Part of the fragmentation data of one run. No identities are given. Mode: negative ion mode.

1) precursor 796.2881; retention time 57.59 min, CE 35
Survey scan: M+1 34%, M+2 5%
{504.2327, 100}
{505.2635, 96}
{779.2891, 51}
{487.1883, 41}
{486.2041, 38}
{506.2357, 34}
{780.3765, 26}
{539.2518, 24}
{538.2578, 21}
{488.2460, 19}
{763.3935, 17}
{254.1472, 12}
{443.1839, 11}
{442.2023, 10}
{417.2714, 10}
{745.3514, 9}
{470.3069, 9}
{540.2473, 9}

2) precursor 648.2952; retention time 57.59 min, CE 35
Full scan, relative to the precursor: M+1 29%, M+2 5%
{272.1133, 100}
{375.3628, 31}
{254.1470, 16}
{210.2012, 4}
{602.1737, 3}
{518.9425, 3}
{629.7149, 3}
{519.5438, 2}

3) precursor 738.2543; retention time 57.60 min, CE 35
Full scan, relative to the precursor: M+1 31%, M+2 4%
{721.3132, 100}
{695.4009, 48}
{703.3132, 17}
{306.2046, 16}
{709.3420, 13}
{563.5411, 10}
{677.3076, 9}
{447.2968, 8}
{531.3322, 7}
{694.6061, 7}
{578.5618, 6}
{562.7388, 6}
{431.2993, 5}
{307.1995, 5}
{466.1741, 5}
{659.4434, 5}
{676.3480, 5}
{691.3137, 4}

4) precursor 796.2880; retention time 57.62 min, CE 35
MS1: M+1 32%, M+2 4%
{504.2515, 100}
{505.2644, 96}
{779.3068, 51}
{486.2417, 46}
{487.2129, 40}
{506.2662, 32}
{780.3917, 21}
{539.2096, 18}
{538.2719, 18}
{488.3021, 15}
{763.2448, 13}
{442.2004, 12}
{470.2176, 12}
{417.3317, 11}
{745.2722, 10}
{443.2925, 9}
{254.0822, 9}
{375.1587, 8}

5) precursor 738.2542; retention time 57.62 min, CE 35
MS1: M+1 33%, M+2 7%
{720.2784, 100}
{694.2515, 37}
{562.3566, 33}
{306.1283, 31}
{702.2430, 28}
{708.3358, 16}
{272.2312, 15}
{465.2219, 15}
{690.2638, 14}
{676.1660, 11}
{530.2268, 10}
{719.6328, 9}
{658.3555, 8}
{566.2569, 6}
{594.4172, 6}
{431.2620, 6}
{578.2972, 5}
{550.3203, 4}

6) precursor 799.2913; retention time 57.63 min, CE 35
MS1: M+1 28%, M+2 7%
{506.1974, 100}
{504.2166, 77}
{780.2951, 57}
{505.2468, 54}
{488.1657, 38}
{487.2545, 32}
{540.3362, 29}
{781.2905, 29}
{486.2101, 29}
{539.3606, 19}
{507.1569, 18}
{470.3511, 14}
{419.2913, 13}
{764.4678, 12}
{442.2042, 12}
{417.1209, 12}
{383.1103, 11}
{669.2124, 10}

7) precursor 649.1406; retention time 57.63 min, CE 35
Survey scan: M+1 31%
{272.1366, 100}
{375.2867, 29}
{254.0957, 17}
{605.4100, 13}
{273.1697, 6}
{376.2806, 6}
{630.2216, 5}
{210.0907, 4}
{631.2632, 3}
{604.7023, 3}
{457.2983, 3}
{519.2552, 2}

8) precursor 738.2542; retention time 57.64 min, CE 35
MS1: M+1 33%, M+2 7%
{721.2532, 100}
{695.3557, 36}
{703.2305, 21}
{563.2950, 20}
{709.3620, 17}
{306.1559, 14}
{677.1552, 12}
{659.3086, 9}
{466.4421, 9}
{562.0754, 8}
{307.1727, 7}
{691.5712, 7}
{679.3403, 6}
{533.3260, 6}
{694.6417, 6}
{403.3110, 5}
{431.3222, 5}
{518.0516, 5}

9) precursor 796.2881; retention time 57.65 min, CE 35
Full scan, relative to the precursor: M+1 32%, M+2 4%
{505.2734, 100}
{504.2550, 95}
{779.3554, 51}
{487.2142, 47}
{486.2617, 44}
{506.2919, 25}
{763.2593, 22}
{538.2287, 20}
{539.2673, 19}
{780.3304, 16}
{443.2832, 13}
{442.2283, 13}
{488.2732, 12}
{417.2557, 11}
{745.3742, 11}
{418.2928, 10}
{452.2379, 10}
{540.1724, 9}

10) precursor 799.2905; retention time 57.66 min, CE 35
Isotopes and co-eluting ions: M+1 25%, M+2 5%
{506.2311, 100}
{505.2742, 67}
{504.2182, 66}
{780.3294, 65}
{488.3049, 45}
{486.2603, 38}
{540.2090, 32}
{487.2671, 29}
{507.2975, 19}
{781.4146, 19}
{764.1472, 16}
{470.2698, 15}
{539.2899, 14}
{417.2338, 11}
{522.2249, 11}
{444.2335, 11}
{254.0798, 10}
{762.4172, 10}

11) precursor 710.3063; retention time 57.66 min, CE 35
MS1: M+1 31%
{306.0850, 100}
{666.3394, 71}
{272.2382, 9}
{254.1426, 8}
{692.4005, 6}
{693.4929, 4}
{288.0839, 3}
{648.3118, 3}
{691.2623, 2}

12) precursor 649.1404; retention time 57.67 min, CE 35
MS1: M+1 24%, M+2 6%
{272.1062, 100}
{375.3870, 22}
{254.1249, 17}
{376.3593, 14}
{273.1096, 14}
{605.1793, 12}
{519.4282, 6}
{631.4064, 5}
{210.1138, 4}
{255.0770, 4}
{630.2761, 4}
{603.4604, 2}

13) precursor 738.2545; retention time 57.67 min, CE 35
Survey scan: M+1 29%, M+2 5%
{721.2455, 100}
{563.2683, 41}
{709.0945, 34}
{720.3641, 27}
{703.2692, 27}
{695.2966, 25}
{306.1572, 20}
{677.4465, 15}
{465.3543, 14}
{403.2485, 14}
{659.3021, 12}
{272.1333, 12}
{432.0938, 11}
{530.1722, 10}
{307.1746, 9}
{562.2397, 9}
{676.5245, 8}
{447.4711, 6}

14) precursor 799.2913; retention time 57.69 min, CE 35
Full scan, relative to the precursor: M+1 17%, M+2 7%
{506.2936, 100}
{504.2814, 83}
{505.3583, 67}
{780.3792, 62}
{488.2003, 43}
{486.2745, 38}
{540.2737, 30}
{487.2455, 27}
{507.3455, 20}
{781.4144, 17}
{764.4562, 14}
{539.2253, 13}
{470.3338, 13}
{442.2332, 12}
{383.3381, 11}
{746.1873, 10}
{417.2229, 10}
{418.3593, 10}

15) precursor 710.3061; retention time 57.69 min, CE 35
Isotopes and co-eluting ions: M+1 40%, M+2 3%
{306.0861, 100}
{666.4134, 68}
{272.0984, 7}
{254.1833, 7}
{692.2991, 6}
{288.1570, 6}

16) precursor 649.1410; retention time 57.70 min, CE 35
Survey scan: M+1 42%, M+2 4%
{272.0944, 100}
{605.3912, 67}
{375.3500, 28}
{254.2337, 21}
{273.0880, 18}
{604.7753, 11}
{210.2422, 9}
{519.0953, 8}
{376.3823, 7}
{613.3121, 6}
{630.5825, 5}
{255.1059, 4}
{313.2828, 4}
{306.2129, 4}
{574.5527, 4}
{626.5921, 4}
{602.1300, 3}
{529.4153, 3}

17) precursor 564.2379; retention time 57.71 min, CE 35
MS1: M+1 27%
{272.1772, 100}
{270.1964, 49}
{269.1153, 45}
{254.0890, 36}
{546.4128, 23}
{291.2574, 22}
{306.0794, 18}
{432.2576, 16}
{530.3184, 16}
{519.7208, 16}
{520.4592, 13}
{443.4178, 11}
{210.0188, 9}
{486.3033, 8}
{178.9842, 8}
{435.3051, 5}
{545.5823, 5}
{312.2404, 5}

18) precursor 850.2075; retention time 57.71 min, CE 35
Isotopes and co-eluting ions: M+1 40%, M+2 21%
{832.2039, 100}
{558.2206, 65}
{540.1121, 48}
{814.3293, 20}
{308.1842, 18}
{831.2603, 14}
{506.1907, 13}
{816.2772, 12}
{788.2665, 11}
{787.2995, 10}
{720.2484, 10}
{600.2936, 10}
{805.4012, 10}
{592.1151, 8}
{798.3445, 7}
{721.4260, 6}
{556.2172, 6}
{666.0336, 6}

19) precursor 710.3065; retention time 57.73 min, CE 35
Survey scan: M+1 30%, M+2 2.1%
{306.1715, 100}
{666.3433, 81}
{272.1072, 9}
{692.2124, 9}
{648.2673, 4}
{254.0907, 4}
{678.8858, 3}
{566.3255, 3}
{288.1864, 3}
{437.3708, 2}

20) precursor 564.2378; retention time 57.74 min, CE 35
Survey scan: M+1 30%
{272.1124, 100}
{270.0641, 78}
{253.9481, 47}
{269.1066, 45}
{291.2476, 36}
{306.1119, 35}
{546.3543, 28}
{530.4023, 27}
{432.2849, 21}
{520.2175, 20}
{486.3980, 20}
{210.0928, 12}
{179.0779, 10}
{431.1679, 9}
{468.3723, 7}
{288.0193, 6}
{512.1938, 6}
{545.7288, 6}

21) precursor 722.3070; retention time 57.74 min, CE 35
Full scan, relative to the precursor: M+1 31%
{306.1620, 100}
{703.3494, 40}
{307.1446, 37}
{700.6063, 21}
{678.4569, 19}
{486.2458, 18}
{645.7336, 13}
{704.3281, 12}
{331.2523, 12}
{470.2986, 11}
{254.1043, 11}
{677.5771, 10}
{660.5278, 10}
{449.1786, 10}
{213.0428, 10}
{272.1025, 10}
{705.5611, 9}
{458.2393, 9}

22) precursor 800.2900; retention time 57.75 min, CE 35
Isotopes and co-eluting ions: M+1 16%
{507.3062, 100}
{506.2337, 95}
{505.2450, 91}
{781.3367, 73}
{782.3806, 67}
{540.1973, 56}
{488.1915, 56}
{504.2355, 55}
{489.2906, 43}
{487.1275, 41}
{486.2552, 30}
{541.2937, 28}
{542.4835, 28}
{508.3437, 21}
{419.3012, 20}
{470.4386, 19}
{375.1488, 18}
{765.3994, 18}

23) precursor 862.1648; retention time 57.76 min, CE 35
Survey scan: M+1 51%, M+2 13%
{490.1794, 100}
{817.2255, 73}
{412.2236, 70}
{405.1011, 42}
{474.2249, 38}
{472.1633, 22}
{341.2177, 21}
{386.9713, 16}
{428.2654, 14}
{343.0106, 13}
{438.2269, 12}
{817.8919, 10}
{818.5110, 10}
{430.1357, 6}
{403.2161, 6}
{504.2272, 6}
{843.1573, 6}
{505.2178, 5}

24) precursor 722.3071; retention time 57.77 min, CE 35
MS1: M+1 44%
{306.1642, 100}
{704.4435, 46}
{691.3156, 35}
{677.7018, 34}
{703.1909, 30}
{308.2222, 20}
{634.3212, 16}
{636.9210, 15}
{448.1992, 14}
{676.3996, 14}
{700.1090, 13}
{662.3899, 11}
{678.5460, 10}
{488.4678, 9}
{642.5629, 7}
{632.0652, 7}
{546.2452, 7}
{405.3930, 7}

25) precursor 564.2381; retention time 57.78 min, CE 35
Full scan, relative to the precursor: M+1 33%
{270.0881, 100}
{272.1727, 93}
{269.1636, 55}
{254.2199, 32}
{291.2100, 31}
{306.1600, 29}
{520.3157, 24}
{546.2741, 20}
{179.0839, 19}
{486.3708, 19}
{432.2722, 17}
{468.2689, 16}
{530.3187, 15}
{431.5289, 13}
{435.4442, 9}
{512.2430, 9}
{443.2227, 7}
{477.3221, 7}

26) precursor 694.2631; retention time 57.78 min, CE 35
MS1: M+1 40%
{594.4437, 100}
{676.3382, 71}
{518.2297, 42}
{576.3720, 28}
{634.2203, 24}
{632.4583, 20}
{658.3864, 17}
{650.5788, 9}
{484.3582, 8}
{648.4368, 7}
{564.2354, 7}
{546.2037, 7}
{646.3425, 6}
{578.3505, 6}
{565.4387, 4}
{649.8078, 4}
{580.2261, 4}
{614.2543, 4}

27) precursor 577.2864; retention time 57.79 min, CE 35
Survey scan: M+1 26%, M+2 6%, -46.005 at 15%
{531.4111, 100}
{373.1281, 33}
{497.0297, 27}
{533.2440, 13}
{515.1289, 12}
{409.2750, 12}
{488.7608, 11}
{365.3914, 10}
{394.1600, 9}
{423.3376, 9}
{376.4635, 9}
{558.5549, 9}
{559.2758, 9}
{284.2327, 9}
{493.4714, 8}
{562.2875, 8}
{176.8945, 7}
{304.2592, 7}

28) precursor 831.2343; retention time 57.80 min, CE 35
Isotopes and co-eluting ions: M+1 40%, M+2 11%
{787.2325, 100}
{701.5264, 16}
{813.3682, 12}
{540.5067, 8}
{785.2437, 6}
{504.4543, 5}
{682.0429, 5}
{500.4412, 5}
{392.4356, 4}
{522.4349, 4}
{655.2537, 4}
{667.3571, 4}
{609.3674, 4}
{769.1307, 4}
{694.3719, 4}
{661.4247, 3}
{557.4039, 3}
{771.2815, 3}

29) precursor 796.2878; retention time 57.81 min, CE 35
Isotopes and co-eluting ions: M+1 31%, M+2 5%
{504.2047, 100}
{486.1653, 48}
{778.2377, 31}
{538.2161, 21}
{762.4384, 15}
{442.3199, 13}
{417.3120, 10}
{470.2566, 8}
{254.1153, 8}
{460.3273, 7}
{375.2567, 6}
{744.2421, 6}
{383.1797, 6}
{452.2778, 5}
{323.1957, 5}
{408.2744, 5}
{424.3038, 5}
{378.1357, 4}

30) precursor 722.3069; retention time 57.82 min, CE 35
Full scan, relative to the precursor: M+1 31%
{306.1967, 100}
{678.2913, 28}
{307.1881, 27}
{307.9975, 22}
{625.9358, 20}
{635.9407, 17}
{704.3079, 16}
{642.5557, 13}
{703.3168, 13}
{692.1927, 12}
{649.6857, 12}
{474.1902, 12}
{254.2090, 12}
{593.4886, 12}
{713.3329, 11}
{575.4106, 10}
{676.1119, 10}
{448.1751, 10}

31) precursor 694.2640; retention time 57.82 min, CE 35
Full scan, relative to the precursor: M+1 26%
{676.3362, 100}
{594.3111, 93}
{518.2128, 40}
{576.3372, 30}
{658.3849, 24}
{614.4808, 21}
{634.2261, 18}
{564.2198, 18}
{646.2220, 17}
{650.2038, 13}
{632.4395, 9}
{565.3181, 6}
{648.4705, 5}
{542.4542, 5}
{578.3265, 4}
{435.2570, 4}
{454.1461, 4}
{479.3466, 4}

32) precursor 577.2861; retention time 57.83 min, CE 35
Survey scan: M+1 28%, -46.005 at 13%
{531.3007, 100}
{533.4832, 14}
{448.0504, 13}
{515.5757, 9}
{497.3023, 8}
{480.9669, 7}
{306.2511, 4}
{509.1069, 4}
{531.9023, 4}
{541.2761, 4}
{293.8947, 3}
{415.3115, 3}
{373.3381, 3}
{427.6696, 3}
{460.4629, 3}
{256.2311, 3}
{528.6332, 3}
{403.2020, 2}

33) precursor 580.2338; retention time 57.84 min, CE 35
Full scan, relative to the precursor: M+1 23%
{535.4778, 100}
{503.2979, 66}
{562.3342, 60}
{272.2382, 47}
{504.4120, 45}
{536.4755, 40}
{420.2663, 37}
{306.1006, 32}
{561.3370, 28}
{307.1464, 28}
{254.1408, 15}
{435.3220, 13}
{518.2608, 9}
{534.8148, 8}
{517.3251, 7}
{548.5108, 6}
{451.3069, 6}
{428.3007, 6}

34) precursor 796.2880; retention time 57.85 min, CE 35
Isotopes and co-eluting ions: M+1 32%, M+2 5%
{504.2997, 100}
{486.2746, 43}
{778.2613, 37}
{538.2343, 16}
{417.1715, 12}
{442.3502, 12}
{762.4293, 8}
{375.2980, 8}
{452.0964, 7}
{667.3940, 6}
{460.3479, 5}
{744.4410, 5}
{468.2761, 5}
{254.1647, 5}
{323.1204, 5}
{470.2383, 5}
{408.3125, 5}
{390.0958, 4}

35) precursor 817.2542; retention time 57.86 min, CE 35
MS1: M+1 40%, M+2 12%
{798.8624, 100}
{773.3261, 97}
{772.2812, 48}
{800.6342, 35}
{306.2357, 28}
{684.8582, 24}
{299.1566, 22}
{273.2177, 19}
{504.1885, 19}
{527.1792, 17}
{341.4095, 14}
{668.7610, 13}
{536.2158, 13}
{799.5618, 11}
{727.8915, 11}
{526.4240, 11}
{729.6821, 10}
{540.3193, 10}

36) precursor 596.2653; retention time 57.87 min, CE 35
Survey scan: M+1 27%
{272.1649, 100}
{304.0520, 68}
{306.1194, 60}
{254.0518, 58}
{578.3790, 29}
{564.2925, 28}
{398.1611, 20}
{552.2966, 17}
{433.3613, 14}
{435.2701, 13}
{178.9272, 13}
{519.9005, 11}
{286.2667, 10}
{579.4234, 9}
{252.7423, 8}
{270.9618, 7}
{312.0759, 7}
{477.3055, 7}

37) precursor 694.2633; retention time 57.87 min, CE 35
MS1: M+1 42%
{594.3959, 100}
{676.2683, 87}
{633.9353, 23}
{658.3552, 22}
{576.3973, 21}
{646.4315, 18}
{517.8944, 17}
{518.5316, 16}
{578.2323, 13}
{634.5786, 12}
{650.4119, 12}
{484.3384, 10}
{614.3228, 10}
{565.2990, 9}
{564.3355, 9}
{632.5218, 7}
{355.1566, 6}
{670.7433, 6}

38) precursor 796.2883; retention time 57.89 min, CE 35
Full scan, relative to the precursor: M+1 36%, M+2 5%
{504.2043, 100}
{486.2084, 50}
{778.3151, 33}
{538.3176, 22}
{442.1965, 12}
{417.2196, 10}
{667.3243, 8}
{470.2720, 7}
{744.3506, 7}
{254.0887, 7}
{408.2610, 7}
{323.2073, 7}
{452.2587, 7}
{762.3643, 7}
{375.2635, 6}
{468.2573, 6}
{460.2603, 6}
{424.3511, 5}

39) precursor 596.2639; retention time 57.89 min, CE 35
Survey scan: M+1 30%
{272.1847, 100}
{304.1537, 64}
{254.0115, 52}
{306.1852, 39}
{578.3984, 21}
{564.2300, 20}
{552.4371, 17}
{323.3508, 17}
{210.1474, 15}
{179.0971, 12}
{286.1471, 12}
{534.2113, 8}
{410.2287, 6}
{516.5551, 6}
{482.3237, 5}
{494.7230, 5}
{551.3005, 5}
{517.7675, 4}

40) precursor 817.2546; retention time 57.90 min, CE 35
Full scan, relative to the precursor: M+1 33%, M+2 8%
{773.3664, 100}
{681.0775, 41}
{798.5098, 39}
{771.3613, 36}
{565.4634, 15}
{538.4406, 13}
{754.5812, 11}
{597.6297, 11}
{799.5811, 9}
{768.6335, 9}
{525.1274, 8}
{482.8177, 7}
{694.2059, 7}
{478.2286, 7}
{303.2434, 6}
{491.4142, 6}
{717.6475, 5}
{574.2805, 5}

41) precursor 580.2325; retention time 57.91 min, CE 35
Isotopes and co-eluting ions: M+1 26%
{306.2324, 100}
{535.5004, 92}
{503.3585, 76}
{272.1518, 66}
{504.4146, 63}
{562.2936, 57}
{561.3511, 37}
{307.3073, 37}
{254.1319, 31}
{420.2989, 25}
{536.5113, 24}
{284.1555, 20}
{518.4881, 19}
{428.2272, 14}
{179.0763, 11}
{210.2558, 11}
{484.4822, 10}
{451.1813, 10}

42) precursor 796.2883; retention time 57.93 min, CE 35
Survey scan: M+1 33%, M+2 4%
{504.2344, 100}
{486.2180, 45}
{778.3102, 33}
{538.2659, 22}
{505.3951, 15}
{779.4203, 12}
{442.2591, 12}
{417.2247, 10}
{762.3264, 8}
{487.2087, 8}
{452.1724, 8}
{375.2350, 7}
{460.2769, 6}
{744.3028, 6}
{383.2435, 5}
{520.2891, 5}
{468.2023, 5}
{254.0433, 5}

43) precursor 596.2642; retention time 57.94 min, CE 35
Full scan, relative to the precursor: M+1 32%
{272.1971, 100}
{304.1476, 64}
{254.1619, 59}
{564.2797, 29}
{306.1901, 27}
{578.2647, 18}
{323.3395, 14}
{286.1500, 9}
{178.9909, 8}
{536.6067, 8}
{546.1109, 7}
{210.1551, 7}
{534.5627, 6}
{197.0311, 5}
{398.2431, 4}
{482.3978, 4}
{552.4190, 4}
{464.4291, 4}

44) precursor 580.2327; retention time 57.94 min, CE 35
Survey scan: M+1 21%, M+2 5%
{306.0416, 100}
{562.2989, 70}
{272.0615, 66}
{536.3818, 56}
{561.2765, 41}
{307.2097, 41}
{504.4210, 41}
{535.4156, 40}
{428.1500, 31}
{503.4487, 26}
{304.1209, 23}
{254.1710, 20}
{420.2928, 20}
{518.0435, 19}
{519.2318, 13}
{484.5502, 12}
{210.1715, 10}
{203.2215, 10}

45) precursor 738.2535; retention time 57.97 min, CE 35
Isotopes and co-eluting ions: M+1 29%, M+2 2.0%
{720.2851, 100}
{306.1657, 33}
{702.2557, 31}
{694.3205, 26}
{562.2285, 21}
{708.1891, 14}
{676.2997, 13}
{518.2861, 13}
{431.2794, 10}
{690.2836, 6}
{658.3912, 5}
{620.3721, 5}
{465.4119, 5}
{678.2722, 5}
{693.6528, 5}
{413.3071, 4}
{638.2402, 4}
{272.1655, 4}

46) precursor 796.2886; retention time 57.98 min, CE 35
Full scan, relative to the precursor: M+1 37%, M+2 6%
{504.2229, 100}
{486.2328, 44}
{778.2834, 41}
{538.1985, 21}
{505.2230, 18}
{779.2980, 14}
{442.3440, 12}
{452.2777, 10}
{417.2219, 9}
{667.2864, 9}
{375.2177, 9}
{762.2936, 8}
{254.1321, 8}
{460.3844, 8}
{487.2335, 7}
{744.2744, 6}
{520.2769, 6}
{470.2251, 5}

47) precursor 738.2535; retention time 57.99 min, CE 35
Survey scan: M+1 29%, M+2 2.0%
{696.3441, 100}
{722.2591, 49}
{447.1866, 25}
{678.3486, 21}
{403.1258, 16}
{705.3500, 10}
{706.2929, 10}
{721.2643, 8}
{481.3381, 8}
{704.2852, 8}
{467.3081, 8}
{664.4852, 7}
{254.1755, 7}
{429.1981, 6}
{307.0974, 6}
{448.2089, 6}
{369.3120, 6}
{272.1401, 5}

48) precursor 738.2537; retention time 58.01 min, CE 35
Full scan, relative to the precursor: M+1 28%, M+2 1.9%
{720.2957, 100}
{306.0586, 40}
{702.3297, 36}
{694.2774, 30}
{518.2406, 18}
{708.3549, 16}
{562.1378, 16}
{676.2210, 15}
{431.2540, 14}
{465.2547, 13}
{638.2907, 7}
{678.4094, 7}
{413.2731, 6}
{620.1364, 5}
{690.3242, 5}
{272.1991, 4}
{658.3524, 4}
{576.4411, 3}

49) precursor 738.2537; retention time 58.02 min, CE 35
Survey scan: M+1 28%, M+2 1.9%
{721.2338, 100}
{447.1742, 53}
{695.2327, 39}
{705.2485, 35}
{720.2604, 30}
{703.2364, 26}
{403.2460, 26}
{306.1649, 25}
{369.2604, 25}
{481.1672, 19}
{429.1932, 18}
{709.3560, 15}
{307.2038, 13}
{519.3057, 12}
{677.3705, 12}
{318.1482, 10}
{385.2303, 10}
{325.2036, 10}

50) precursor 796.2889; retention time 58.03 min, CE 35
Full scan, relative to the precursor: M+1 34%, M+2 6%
{504.2491, 100}
{486.1791, 51}
{778.3318, 46}
{779.3441, 20}
{538.1978, 20}
{505.2766, 16}
{470.2339, 11}
{442.2224, 9}
{667.2928, 9}
{452.1666, 9}
{762.2888, 8}
{254.1270, 7}
{744.2726, 7}
{375.2356, 7}
{417.2011, 7}
{383.0977, 6}
{487.2300, 6}
{323.2265, 5}

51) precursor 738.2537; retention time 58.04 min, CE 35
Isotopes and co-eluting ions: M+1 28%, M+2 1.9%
{696.3527, 100}
{722.2647, 59}
{678.4008, 21}
{447.2367, 15}
{467.2017, 13}
{704.3442, 11}
{403.2264, 10}
{448.2808, 8}
{706.3173, 8}
{272.1979, 8}
{664.3588, 7}
{306.1478, 6}
{254.1898, 6}
{611.3393, 5}
{423.3301, 4}
{544.3776, 4}
{308.1028, 4}
{291.1989, 4}

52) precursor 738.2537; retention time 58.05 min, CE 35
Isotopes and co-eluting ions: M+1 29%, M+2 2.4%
{720.2333, 100}
{306.2066, 47}
{702.3005, 33}
{694.2345, 31}
{518.2324, 19}
{708.2398, 19}
{638.3378, 13}
{562.1443, 13}
{465.3545, 13}
{431.3785, 12}
{676.2916, 11}
{690.2907, 11}
{620.3068, 10}
{678.3483, 7}
{658.4202, 6}
{640.3024, 4}
{272.1714, 4}
{413.1559, 4}

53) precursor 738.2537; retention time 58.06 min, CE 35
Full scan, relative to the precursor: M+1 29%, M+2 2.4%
{720.2525, 100}
{721.2491, 48}
{447.2572, 42}
{306.1224, 34}
{694.2246, 32}
{702.2994, 27}
{705.2875, 26}
{403.1760, 23}
{708.2731, 19}
{465.2518, 17}
{676.1658, 14}
{518.2697, 12}
{481.2674, 12}
{369.2856, 11}
{431.3202, 11}
{429.2692, 10}
{703.3491, 10}
{413.1744, 10}

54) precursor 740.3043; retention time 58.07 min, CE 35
{696.3929, 100}
{722.4302, 50}
{678.3704, 25}
{447.2291, 14}
{704.3459, 10}
{706.4540, 10}
{721.7868, 10}
{254.0998, 8}
{695.7858, 8}
{272.0706, 7}
{467.2512, 7}
{306.0931, 7}
{448.2199, 6}
{403.1983, 6}
{567.3633, 5}
{664.2732, 5}
{404.2897, 5}
{705.5921, 5}

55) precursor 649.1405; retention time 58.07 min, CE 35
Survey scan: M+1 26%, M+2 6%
{605.3510, 100}
{272.1498, 75}
{375.1967, 29}
{630.3365, 11}
{254.1297, 10}
{603.5560, 6}
{313.1913, 5}
{273.1349, 5}
{566.4754, 5}
{589.2314, 5}
{457.1444, 4}
{557.0677, 4}
{527.4061, 4}
{257.2884, 4}
{510.2623, 4}
{349.3464, 3}
{531.2615, 3}
{210.1897, 3}

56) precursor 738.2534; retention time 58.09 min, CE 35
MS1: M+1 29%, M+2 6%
{721.3754, 100}
{720.2999, 81}
{447.2240, 70}
{306.1374, 43}
{403.2552, 40}
{705.3614, 36}
{481.2319, 24}
{702.1585, 23}
{465.2958, 22}
{694.2826, 21}
{429.2648, 21}
{369.2974, 20}
{703.2255, 19}
{695.3317, 19}
{307.1213, 17}
{709.3488, 16}
{638.3124, 15}
{620.3301, 14}

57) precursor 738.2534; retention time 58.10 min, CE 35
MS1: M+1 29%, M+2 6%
{696.3640, 100}
{722.4268, 57}
{678.3917, 20}
{447.1915, 14}
{721.7602, 11}
{704.2176, 11}
{467.2555, 10}
{448.2751, 9}
{254.1525, 9}
{706.3513, 9}
{403.2563, 9}
{544.2590, 6}
{306.1788, 6}
{705.4747, 6}
{520.2522, 6}
{369.2271, 5}
{272.2348, 5}
{318.2404, 5}

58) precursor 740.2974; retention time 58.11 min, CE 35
{696.4653, 100}
{722.2654, 65}
{678.3047, 25}
{706.3943, 14}
{704.2054, 13}
{403.3453, 9}
{448.3073, 9}
{567.3824, 9}
{253.9860, 8}
{695.7818, 8}
{308.2030, 8}
{447.1115, 8}
{467.0671, 7}
{520.1837, 6}
{611.1375, 5}
{306.0786, 5}
{307.1818, 5}
{369.3652, 5}

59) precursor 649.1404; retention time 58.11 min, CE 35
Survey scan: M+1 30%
{272.1282, 100}
{605.3080, 92}
{375.2590, 33}
{254.0887, 24}
{519.4059, 16}
{631.2453, 15}
{417.0961, 12}
{630.3419, 11}
{273.2247, 7}
{376.3088, 5}
{633.9839, 5}
{561.2061, 5}
{586.3719, 5}
{616.4349, 4}
{587.3278, 4}
{313.2288, 4}
{520.6219, 4}
{607.3984, 4}

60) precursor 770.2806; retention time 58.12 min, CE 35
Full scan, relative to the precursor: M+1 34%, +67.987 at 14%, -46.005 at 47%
{670.2250, 100}
{752.1131, 92}
{738.2061, 87}
{306.1127, 68}
{638.3497, 58}
{652.4319, 43}
{734.3732, 36}
{620.2315, 26}
{720.2314, 25}
{710.3569, 20}
{564.2697, 19}
{708.2095, 19}
{272.0600, 17}
{403.1275, 17}
{576.5765, 16}
{726.3844, 16}
{594.2857, 14}
{694.4197, 14}

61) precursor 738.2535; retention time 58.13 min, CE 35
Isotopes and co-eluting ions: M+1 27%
{696.3139, 100}
{722.3232, 56}
{447.2263, 22}
{678.3948, 22}
{403.2019, 13}
{704.1705, 12}
{567.4500, 10}
{721.2758, 10}
{306.1057, 9}
{448.3102, 9}
{254.1544, 8}
{467.2386, 8}
{272.2024, 7}
{429.1850, 7}
{705.3174, 7}
{664.3387, 7}
{369.2168, 7}
{706.3276, 6}

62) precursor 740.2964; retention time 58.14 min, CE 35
{696.3680, 100}
{722.2926, 55}
{678.3570, 23}
{704.3325, 14}
{308.1576, 10}
{467.1598, 10}
{447.2833, 10}
{706.4192, 8}
{306.2191, 7}
{567.4880, 6}
{622.2582, 6}
{272.1528, 6}
{254.1926, 6}
{448.3223, 6}
{664.2820, 5}
{640.4057, 5}
{611.2884, 4}
{403.1563, 4}

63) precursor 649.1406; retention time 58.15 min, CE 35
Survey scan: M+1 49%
{605.2464, 100}
{272.2105, 63}
{375.4050, 23}
{630.4891, 15}
{254.1347, 11}
{273.0408, 10}
{399.2061, 9}
{631.3916, 8}
{603.1826, 7}
{306.1452, 6}
{494.8981, 6}
{376.4062, 6}
{417.3338, 4}
{475.4275, 4}
{465.1741, 4}
{457.4708, 4}
{619.4307, 4}
{452.2418, 3}

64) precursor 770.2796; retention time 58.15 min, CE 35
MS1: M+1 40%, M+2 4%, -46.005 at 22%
{670.3515, 100}
{738.4085, 72}
{752.1711, 63}
{652.3428, 56}
{306.1289, 53}
{638.2861, 38}
{620.1753, 25}
{734.5402, 21}
{594.5659, 18}
{726.3865, 16}
{564.3461, 15}
{694.2822, 14}
{737.7568, 13}
{720.4185, 13}
{676.3448, 12}
{602.3310, 12}
{725.6160, 11}
{710.2698, 9}

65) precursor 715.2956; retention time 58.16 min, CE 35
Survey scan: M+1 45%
{670.4193, 100}
{671.4034, 51}
{683.5165, 20}
{529.3932, 17}
{697.2593, 14}
{526.5809, 6}
{613.3286, 5}
{685.7141, 4}
{511.3917, 4}
{443.2522, 4}
{315.2379, 4}
{669.3842, 4}
{595.5068, 4}
{517.2717, 4}
{653.3273, 3}
{614.5247, 3}
{403.1135, 3}
{638.9365, 3}

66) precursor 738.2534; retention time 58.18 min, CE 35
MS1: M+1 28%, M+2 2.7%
{696.3308, 100}
{722.3039, 69}
{678.3268, 23}
{447.2267, 16}
{403.2034, 15}
{721.4685, 14}
{704.2958, 12}
{271.9858, 12}
{705.4257, 10}
{308.2213, 10}
{306.2159, 10}
{622.2926, 9}
{467.2799, 8}
{307.2773, 7}
{706.4515, 7}
{640.4524, 7}
{254.0662, 6}
{710.0361, 6}

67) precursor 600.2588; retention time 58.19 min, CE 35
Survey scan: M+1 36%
{306.1589, 100}
{582.2158, 22}
{272.0820, 7}
{254.1507, 3}
{288.1799, 3}
{179.1322, 2}
{210.0954, 2}

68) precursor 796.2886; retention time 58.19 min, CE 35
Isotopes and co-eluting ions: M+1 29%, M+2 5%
{779.3593, 100}
{504.2408, 77}
{780.4310, 76}
{505.2149, 72}
{506.2395, 57}
{487.2806, 44}
{486.2246, 37}
{539.1862, 29}
{417.2646, 22}
{443.2613, 19}
{538.2922, 18}
{763.3266, 17}
{668.4258, 17}
{375.3798, 17}
{488.3553, 16}
{453.3135, 16}
{442.2483, 14}
{254.1104, 14}

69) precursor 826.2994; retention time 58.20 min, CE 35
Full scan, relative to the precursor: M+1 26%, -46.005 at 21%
{794.2798, 100}
{808.3470, 75}
{504.2283, 73}
{665.3464, 52}
{776.4180, 38}
{486.1745, 23}
{750.4630, 22}
{375.1793, 22}
{782.3091, 16}
{470.3110, 16}
{323.3293, 14}
{732.2920, 10}
{452.5504, 10}
{608.1223, 8}
{679.2661, 8}
{675.4130, 8}
{609.9142, 8}
{792.2491, 8}

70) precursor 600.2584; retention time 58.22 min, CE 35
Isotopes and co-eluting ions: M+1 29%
{306.2081, 100}
{582.2789, 18}
{272.1701, 9}
{254.2269, 6}
{288.0974, 4}
{402.1583, 2}

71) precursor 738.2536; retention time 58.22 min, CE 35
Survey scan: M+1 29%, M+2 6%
{696.4680, 100}
{722.2492, 76}
{678.4091, 20}
{640.2844, 19}
{403.2285, 19}
{704.1087, 16}
{308.1989, 16}
{404.1838, 14}
{448.2339, 13}
{622.2968, 13}
{695.8422, 11}
{710.1766, 10}
{306.0161, 10}
{272.0538, 9}
{705.9343, 9}
{307.1531, 8}
{520.3424, 8}
{447.0319, 8}

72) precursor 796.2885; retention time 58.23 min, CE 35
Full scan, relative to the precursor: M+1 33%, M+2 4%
{780.4095, 100}
{505.2538, 98}
{504.2592, 98}
{779.2903, 90}
{486.2005, 62}
{506.2670, 61}
{487.2622, 52}
{539.1973, 43}
{488.2337, 34}
{540.3137, 28}
{538.1535, 27}
{442.2446, 23}
{417.2538, 23}
{443.2707, 20}
{762.3448, 18}
{470.2678, 16}
{754.4494, 16}
{669.3891, 16}

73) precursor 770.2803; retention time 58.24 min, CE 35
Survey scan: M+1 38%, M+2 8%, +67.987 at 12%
{636.3399, 100}
{306.1022, 30}
{560.3888, 16}
{672.1584, 10}
{622.1309, 10}
{754.3589, 9}
{640.4139, 7}
{315.1293, 6}
{654.3356, 6}
{740.3032, 6}
{592.3854, 4}
{272.1456, 4}
{604.2840, 4}
{546.3747, 3}
{652.7509, 3}
{596.3114, 2}
{564.3214, 2}
{308.1940, 2}

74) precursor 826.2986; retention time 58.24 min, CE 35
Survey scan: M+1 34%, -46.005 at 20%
{808.3229, 100}
{794.3103, 80}
{504.2383, 36}
{776.3250, 36}
{665.3452, 33}
{486.3098, 27}
{452.2549, 22}
{697.4055, 16}
{610.2112, 15}
{375.2549, 12}
{781.5400, 12}
{323.1756, 12}
{750.4305, 10}
{470.1469, 10}
{690.2751, 9}
{460.3547, 8}
{707.5090, 8}
{632.0728, 7}

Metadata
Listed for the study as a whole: Petroselinum crispum, blank sample
MS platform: LTQ-FT (Thermo Fisher Scientific)
This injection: organism: Petroselinum crispum; tissue: root; treatment: cultivation shelf grown; cultivar: Paramount
Study: LC-MS analysis of parsley
